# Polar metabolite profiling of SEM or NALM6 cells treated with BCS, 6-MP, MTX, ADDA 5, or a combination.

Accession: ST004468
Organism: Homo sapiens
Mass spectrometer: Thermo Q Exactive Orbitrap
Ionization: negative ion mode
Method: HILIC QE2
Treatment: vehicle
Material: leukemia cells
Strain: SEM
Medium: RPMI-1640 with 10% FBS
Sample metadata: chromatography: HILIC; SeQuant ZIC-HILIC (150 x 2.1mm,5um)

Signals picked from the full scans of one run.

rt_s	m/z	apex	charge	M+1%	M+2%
443	381.040	2.2e5	-	-	-
443	315.017	2.0e5	-	-	-
443	103.004	5.2e5	-	-	-
443	181.063	3.6e5	-	-	-
443	140.037	3.1e5	-	-	-
443	213.041	2.0e5	-	-	-
445	99.009	3.1e6	-	-	-
445	85.029	2.9e6	-	-	-
445	143.109	3.5e5	-	-	-
445	219.051	3.4e5	-	-	-
445	113.997	2.0e5	-	-	-
446	289.029	3.6e6	-	-	-
446	333.019	3.3e6	1	14	-
446	275.997	2.2e6	1	10	-
446	278.013	2.0e6	1	12	5
446	242.029	1.7e6	1	15	14
446	322.003	1.5e6	1	20	7
446	406.993	3.2e5	-	-	-
446	228.997	2.1e6	1	14	-
446	265.056	1.7e6	-	-	-
446	245.039	1.1e6	-	-	-
446	303.036	7.8e5	-	-	-
446	405.029	6.2e5	1	10	-
446	152.037	5.9e5	-	-	-
446	126.906	5.3e5	-	-	-
446	319.987	4.7e5	-	-	-
446	462.078	4.0e5	-	-	-
446	244.046	3.5e5	-	-	-
446	514.030	2.9e5	1	19	-
446	144.031	2.7e5	-	-	-
446	245.078	2.6e5	-	-	-
446	343.029	2.5e5	-	-	-
446	158.047	2.3e5	-	-	-
446	287.058	2.2e5	-	-	-
446	281.028	2.0e5	-	-	-
447	263.066	4.3e5	-	-	-
448	168.014	5.6e5	-	-	-
448	157.125	3.8e5	-	-	-
448	185.058	2.2e5	-	-	-
448	242.177	2.2e5	-	-	-
448	106.997	2.2e5	-	-	-
449	397.042	1.7e6	1	18	2
449	121.031	4.2e5	-	-	-
449	389.073	3.6e5	1	18	-
449	166.055	3.4e5	-	-	-
449	170.047	2.2e5	-	-	-
449	191.012	2.1e5	-	-	-
449	245.999	2.0e5	-	-	-
450	461.075	1.8e6	-	-	-
450	460.078	4.9e5	-	-	-
451	190.095	3.7e6	-	-	-
451	180.068	2.3e6	1	9	-
451	201.041	1.0e6	-	-	-
451	283.264	8.2e5	-	-	-
451	113.026	6.6e5	-	-	-
451	186.088	4.3e5	-	-	-
451	183.031	4.1e5	-	-	-
451	487.095	3.4e5	-	-	-
451	189.092	3.2e5	-	-	-
451	143.036	3.0e5	-	-	-
451	98.025	2.7e5	-	-	-
451	256.237	2.5e5	-	-	-
451	212.057	2.3e5	-	-	-
452	304.036	2.1e6	-	-	-
452	212.076	9.1e5	-	-	-
452	215.020	5.0e5	-	-	-
453	293.051	1.3e6	1	16	2
454	167.006	1.0e6	-	-	-
454	275.041	1.0e6	1	12	41
454	123.016	6.7e5	-	-	-
454	164.990	2.5e5	-	-	-
455	220.036	8.7e5	-	-	-
455	453.089	4.2e5	1	14	-
455	187.073	3.1e5	-	-	-
455	253.002	2.0e5	-	-	-
457	259.985	2.3e6	-	-	-
457	258.985	2.0e6	-	-	-
457	229.987	1.3e6	-	-	-
457	276.987	9.6e5	-	-	-
457	260.993	7.7e5	1	15	-
457	426.938	5.3e5	1	16	-
457	332.062	3.2e5	1	24	-
457	394.992	3.2e5	-	-	-
457	273.976	3.1e5	-	-	-
457	394.938	3.0e5	-	-	-
457	303.975	2.5e5	-	-	-
457	410.960	2.3e5	-	-	-
457	394.987	2.1e5	-	-	-
458	218.036	3.8e6	-	-	-
458	375.074	3.2e6	1	12	-
458	165.042	1.3e6	-	-	-
458	374.078	8.1e5	-	-	-
458	476.086	7.5e5	1	19	14
458	319.047	4.6e5	-	-	-
458	531.116	4.6e5	1	24	-
458	189.022	3.0e5	-	-	-
458	214.037	2.7e5	-	-	-
458	404.045	2.0e5	-	-	-
459	320.043	1.7e6	-	-	-
459	323.043	8.8e5	1	11	-
459	407.064	4.2e5	-	-	-
459	475.089	2.9e5	-	-	-
459	322.047	2.4e5	-	-	-
460	206.031	2.5e6	-	-	-
460	87.009	2.0e6	-	-	-
460	162.042	1.2e6	-	-	-
460	135.031	8.4e5	-	-	-
460	209.031	8.4e5	-	-	-
460	233.048	6.9e5	1	12	18
460	192.052	6.4e5	-	-	-
460	189.053	4.7e5	-	-	-
460	479.085	4.3e5	1	24	-
460	248.078	4.0e5	-	-	-
460	110.026	3.2e5	-	-	-
460	185.988	2.2e5	-	-	-
460	132.032	2.0e5	-	-	-
460	170.011	2.0e5	-	-	-
460	474.087	2.0e5	-	-	-
461	255.233	1.3e6	-	-	-
461	235.122	3.1e5	-	-	-
461	293.176	2.7e5	-	-	-
465	249.062	3.6e6	-	-	-
465	304.048	6.2e5	-	-	-
465	419.065	6.2e5	-	-	-
465	401.057	4.3e5	-	-	-
465	575.107	4.1e5	1	23	-
465	549.987	2.7e5	1	17	-
465	425.058	2.5e5	-	-	-
467	233.031	1.4e6	-	-	-
467	257.031	2.9e6	1	12	-
467	111.010	1.7e6	-	-	-
467	201.041	1.4e6	-	-	-
467	243.051	1.4e6	-	-	-
467	162.042	1.3e6	-	-	-
467	169.993	9.1e5	-	-	-
467	152.990	7.1e5	-	-	-
467	138.987	5.9e5	-	-	-
467	128.037	5.9e5	-	-	-
467	123.016	5.8e5	-	-	-
467	294.083	5.4e5	1	12	-
467	291.008	4.8e5	1	17	-
467	125.026	4.4e5	-	-	-
467	136.042	4.1e5	-	-	-
467	229.987	3.7e5	-	-	-
467	98.025	3.7e5	-	-	-
467	486.111	3.4e5	1	12	-
467	121.031	3.4e5	-	-	-
467	218.031	3.0e5	-	-	-
467	74.025	2.9e5	-	-	-
467	110.992	2.8e5	-	-	-
467	135.058	2.7e5	-	-	-
467	405.048	2.6e5	-	-	-
467	132.032	2.4e5	-	-	-
467	174.042	2.0e5	-	-	-
468	286.057	3.7e5	-	-	-
468	138.003	1.6e6	1	6	-
468	259.046	1.6e6	1	7	-
468	99.009	1.4e6	-	-	-
468	118.016	1.1e6	-	-	-
468	80.965	7.6e5	-	-	-
468	505.065	6.5e5	1	17	-
468	130.024	5.2e5	-	-	-
468	177.042	4.4e5	-	-	-
468	229.036	3.5e5	-	-	-
468	151.998	3.0e5	-	-	-
468	170.011	2.5e5	-	-	-
470	485.126	3.9e5	1	18	-
470	424.054	3.0e5	-	-	-
470	206.031	2.7e6	-	-	-
470	212.076	9.6e5	1	14	-
470	113.026	6.7e5	-	-	-
470	422.004	3.2e5	1	8	-
470	121.001	2.5e5	-	-	-
470	192.041	2.5e5	-	-	-
470	332.063	2.2e5	-	-	-
470	225.041	2.1e5	-	-	-
471	523.075	3.0e5	-	-	-
471	251.998	2.0e5	-	-	-
471	390.049	1.4e6	1	13	-
471	192.052	1.2e6	-	-	-
471	406.044	1.2e6	1	17	26
471	409.043	1.1e6	1	15	-
471	305.051	9.4e5	-	-	-
471	167.006	9.3e5	-	-	-
471	168.014	6.1e5	-	-	-
471	504.082	3.6e5	1	24	-
471	389.053	3.6e5	-	-	-
471	110.026	3.5e5	-	-	-
471	364.052	3.2e5	-	-	-
471	132.020	2.5e5	-	-	-
471	183.042	2.3e5	-	-	-
471	130.011	2.2e5	-	-	-
473	403.061	1.5e6	1	22	-
473	191.040	1.4e6	-	-	-
473	272.089	3.8e5	-	-	-
473	166.055	3.5e5	-	-	-
473	325.998	2.9e5	-	-	-
473	112.990	2.5e5	-	-	-
473	193.025	2.4e5	-	-	-
473	224.003	2.3e5	-	-	-
474	249.043	2.1e5	-	-	-
474	262.057	1.0e6	-	-	-
474	408.060	6.0e5	1	18	-
474	377.073	5.6e5	1	11	-
474	331.048	5.2e5	-	-	-
474	330.046	5.0e5	-	-	-
474	357.094	4.5e5	1	19	-
474	431.077	3.7e5	-	-	-
474	398.058	3.3e5	-	-	-
474	427.054	2.9e5	-	-	-
474	213.982	2.9e5	-	-	-
474	122.992	2.0e5	-	-	-
475	381.079	4.6e5	-	-	-
475	405.060	3.2e5	-	-	-
476	172.026	6.8e5	-	-	-
476	159.031	6.1e5	-	-	-
476	382.063	5.3e5	-	-	-
476	217.036	4.4e5	-	-	-
476	189.005	2.5e5	-	-	-
476	616.088	2.1e5	-	-	-
477	364.069	2.7e5	-	-	-
477	350.073	2.3e5	-	-	-
477	234.062	5.8e5	-	-	-
477	185.988	2.9e5	-	-	-
477	131.036	2.2e5	-	-	-
479	88.004	3.8e6	-	-	-
479	86.025	7.3e5	-	-	-
479	232.047	3.1e5	-	-	-
479	270.008	3.0e5	-	-	-
479	164.058	2.5e5	-	-	-
480	362.054	1.9e6	1	15	-
480	336.074	5.1e5	1	18	-
480	361.058	4.5e5	-	-	-
480	375.038	4.3e5	-	-	-
480	393.049	2.7e5	-	-	-
480	449.075	2.0e5	-	-	-
481	277.037	1.4e6	1	10	-
481	380.065	8.0e5	1	14	-
481	377.053	5.2e5	-	-	-
481	334.058	2.3e5	-	-	-
482	381.048	3.3e6	1	12	-
482	362.042	1.8e6	-	-	-
482	378.049	1.6e6	1	15	58
482	327.047	1.5e6	1	13	5
482	433.080	7.1e5	1	15	-
482	276.041	3.9e5	1	17	36
482	328.068	3.3e5	-	-	-
482	465.070	2.8e5	-	-	-
482	189.022	2.4e5	-	-	-
482	170.047	2.2e5	-	-	-
482	318.064	2.1e5	-	-	-
482	476.072	2.0e5	-	-	-
483	255.063	5.8e5	-	-	-
483	243.062	1.9e5	-	-	-
483	346.078	1.1e6	1	15	-
483	153.068	1.1e6	-	-	-
483	123.058	9.9e5	-	-	-
483	477.069	7.6e5	1	15	-
483	222.063	5.6e5	-	-	-
483	397.008	3.4e5	1	11	-
483	403.556	3.3e5	-	-	-
483	379.068	3.1e5	-	-	-
483	219.176	2.6e5	-	-	-
483	808.122	2.6e5	-	-	-
483	204.052	2.4e5	-	-	-
483	140.037	2.3e5	-	-	-
483	379.033	2.2e5	-	-	-
485	320.063	2.2e6	1	14	4
485	376.050	6.0e5	-	-	-
485	455.040	4.6e5	1	26	-
485	287.052	4.1e5	-	-	-
485	111.021	2.4e5	-	-	-
485	231.032	2.0e5	-	-	-
486	229.959	6.9e5	1	12	11
486	247.063	2.4e5	-	-	-
486	290.057	4.4e5	-	-	-
486	319.067	2.6e5	-	-	-
486	377.035	2.0e5	1	31	-
487	94.981	2.1e6	-	-	-
487	130.024	4.1e5	-	-	-
487	91.022	3.0e5	-	-	-
487	345.028	2.4e5	-	-	-
487	413.084	2.4e5	-	-	-
487	81.046	2.0e5	-	-	-
489	369.013	1.8e6	-	-	-
489	291.053	1.6e6	-	-	-
489	163.018	6.5e5	-	-	-
489	402.991	6.1e5	-	-	-
489	367.988	3.3e5	-	-	-
490	373.070	2.4e6	1	12	3
490	355.052	9.0e5	-	-	-
490	367.069	8.0e5	-	-	-
490	157.063	6.7e5	-	-	-
490	372.073	5.1e5	-	-	-
490	219.051	4.6e5	-	-	-
490	163.081	3.5e5	-	-	-
490	212.057	2.7e5	-	-	-
490	366.073	2.2e5	-	-	-
490	387.066	2.1e5	1	27	-
490	163.016	2.1e5	-	-	-
492	446.991	5.9e5	-	-	-
492	375.085	2.7e5	-	-	-
492	365.084	1.2e6	-	-	-
492	109.042	1.2e6	-	-	-
492	262.018	4.2e5	-	-	-
492	121.042	3.9e5	-	-	-
492	305.024	3.7e5	-	-	-
492	258.023	3.2e5	-	-	-
492	411.089	2.4e5	-	-	-
492	202.050	2.4e5	-	-	-
492	284.268	2.2e5	-	-	-
492	115.078	2.0e5	-	-	-
493	335.064	2.8e5	-	-	-
493	370.016	2.3e5	-	-	-
493	328.014	2.0e5	-	-	-
493	195.052	2.4e6	1	9	-
493	133.016	2.1e6	-	-	-
493	71.014	1.3e6	-	-	-
493	99.009	1.1e6	-	-	-
493	353.009	9.7e5	-	-	-
493	117.021	9.1e5	-	-	-
493	345.075	6.9e5	-	-	-
493	246.062	6.3e5	-	-	-
493	153.032	5.4e5	-	-	-
493	293.069	4.5e5	1	13	-
493	371.029	4.2e5	-	-	-
493	106.997	4.1e5	-	-	-
493	393.079	3.9e5	-	-	-
493	163.035	3.7e5	-	-	-
493	174.014	3.2e5	-	-	-
493	428.095	3.2e5	-	-	-
493	515.035	3.2e5	-	-	-
493	176.057	2.6e5	-	-	-
493	122.026	2.1e5	-	-	-
494	336.062	2.9e6	-	-	-
494	349.014	3.8e5	-	-	-
494	249.043	2.2e5	-	-	-
495	163.019	1.2e6	-	-	-
495	309.054	9.0e5	-	-	-
495	103.007	5.0e5	-	-	-
495	341.975	4.3e5	-	-	-
495	143.109	4.2e5	-	-	-
495	76.970	3.3e5	-	-	-
495	307.067	3.3e5	-	-	-
495	351.055	2.5e5	-	-	-
495	383.064	2.1e5	-	-	-
496	263.058	2.2e6	-	-	-
496	339.074	2.1e6	1	14	3
496	124.000	7.0e5	-	-	-
496	338.077	5.9e5	-	-	-
496	155.002	4.4e5	-	-	-
496	155.994	3.8e5	-	-	-
496	317.994	2.1e5	-	-	-
496	351.003	2.0e5	-	-	-
497	310.067	1.6e6	-	-	-
497	349.039	1.1e6	-	-	-
498	341.018	2.5e6	1	16	4
498	329.073	1.1e6	-	-	-
498	487.040	6.8e5	1	18	-
498	211.002	6.5e5	-	-	-
498	189.041	5.3e5	-	-	-
498	343.034	4.7e5	-	-	-
498	418.996	4.2e5	-	-	-
498	203.038	2.7e5	-	-	-
498	204.016	2.4e5	-	-	-
498	233.155	2.4e5	-	-	-
498	325.023	2.2e5	-	-	-
498	357.068	2.0e5	-	-	-
499	459.045	4.6e5	1	21	-
499	327.057	3.5e6	1	15	-
499	320.998	3.5e6	1	8	27
499	316.991	2.2e6	-	-	-
499	89.024	2.1e6	-	-	-
499	117.021	1.9e6	-	-	-
499	71.014	1.6e6	-	-	-
499	313.023	1.6e6	1	8	-
499	321.046	9.0e5	-	-	-
499	299.062	6.8e5	-	-	-
499	295.013	6.4e5	-	-	-
499	262.062	5.9e5	-	-	-
499	273.073	4.2e5	-	-	-
499	148.035	3.5e5	-	-	-
499	275.002	3.4e5	-	-	-
499	311.068	3.1e5	-	-	-
499	185.970	3.1e5	-	-	-
499	264.061	3.0e5	-	-	-
499	247.027	2.7e5	-	-	-
499	391.001	2.6e5	-	-	-
499	356.110	2.4e5	-	-	-
499	325.058	2.3e5	-	-	-
499	352.069	2.1e5	-	-	-
499	342.979	2.1e5	-	-	-
501	291.083	1.6e6	1	13	2
501	99.009	1.2e6	-	-	-
501	664.119	4.3e5	1	26	-
501	185.010	3.9e5	-	-	-
501	124.989	2.7e5	-	-	-
501	108.005	2.5e5	-	-	-
502	88.040	2.1e6	-	-	-
502	103.001	4.2e5	-	-	-
